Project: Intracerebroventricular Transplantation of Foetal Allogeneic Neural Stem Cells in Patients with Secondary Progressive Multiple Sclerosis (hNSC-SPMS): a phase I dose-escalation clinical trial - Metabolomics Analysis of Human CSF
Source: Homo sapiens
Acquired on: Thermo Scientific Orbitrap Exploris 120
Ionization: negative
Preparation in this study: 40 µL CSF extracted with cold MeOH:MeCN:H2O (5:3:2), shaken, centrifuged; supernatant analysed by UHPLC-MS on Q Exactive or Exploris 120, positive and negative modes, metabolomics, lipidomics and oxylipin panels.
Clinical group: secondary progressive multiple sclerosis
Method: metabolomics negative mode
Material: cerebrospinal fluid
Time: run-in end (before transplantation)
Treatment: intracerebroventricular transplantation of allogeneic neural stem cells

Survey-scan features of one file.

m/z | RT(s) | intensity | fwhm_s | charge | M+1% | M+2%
524.9385 | 45 | 2.7e5 | 5 | - | - | -
932.8789 | 45 | 2.5e5 | 5 | 1 | 85 | -
509.9438 | 45 | 2.3e5 | 5 | - | - | -
916.8472 | 45 | 2.2e5 | 2 | - | - | -
576.9520 | 45 | 2.1e5 | 8 | - | - | -
900.9027 | 45 | 1.7e5 | 5 | - | - | -
557.9535 | 46 | 1.0e6 | 6 | - | - | -
577.9494 | 46 | 1.0e6 | 6 | - | - | -
868.9252 | 46 | 9.2e5 | 6 | 1 | 31 | -
692.9385 | 46 | 8.6e5 | 6 | - | - | -
411.9908 | 46 | 7.1e5 | 7 | 1 | 39 | -
536.9480 | 46 | 5.8e5 | 6 | - | - | -
663.9177 | 46 | 5.2e5 | 6 | - | - | -
738.9135 | 46 | 4.0e5 | 4 | - | - | -
566.4706 | 46 | 3.9e5 | 3 | - | - | -
726.9320 | 46 | 3.8e5 | 5 | - | - | -
640.4581 | 46 | 3.8e5 | 5 | - | - | -
712.9631 | 46 | 3.4e5 | 7 | - | - | -
720.9215 | 46 | 3.4e5 | 4 | - | - | -
669.4791 | 46 | 2.8e5 | 6 | - | - | -
619.9301 | 46 | 2.7e5 | 3 | - | - | -
648.9506 | 46 | 2.5e5 | 3 | - | - | -
507.9269 | 46 | 2.5e5 | 6 | - | - | -
630.9031 | 46 | 2.4e5 | 1 | - | - | -
475.9499 | 46 | 2.3e5 | 4 | - | - | -
599.9341 | 46 | 2.1e5 | 5 | - | - | -
773.9043 | 46 | 2.1e5 | 4 | - | - | -
717.9072 | 46 | 2.0e5 | 4 | - | - | -
634.8964 | 46 | 2.0e5 | 4 | - | - | -
639.9565 | 46 | 1.3e6 | 6 | - | - | -
346.0189 | 46 | 1.2e6 | 7 | 1 | 27 | -
647.9718 | 46 | 9.7e5 | 6 | - | - | -
485.0032 | 46 | 8.8e5 | 5 | - | - | -
442.9927 | 46 | 7.9e5 | 7 | - | - | -
360.9895 | 46 | 7.5e5 | 7 | - | - | -
721.9591 | 46 | 6.9e5 | 6 | - | - | -
606.9420 | 46 | 6.7e5 | 4 | 1 | 28 | -
548.9570 | 46 | 6.3e5 | 7 | - | - | -
810.8835 | 46 | 5.5e5 | 6 | - | - | -
538.9649 | 46 | 5.0e5 | 6 | - | - | -
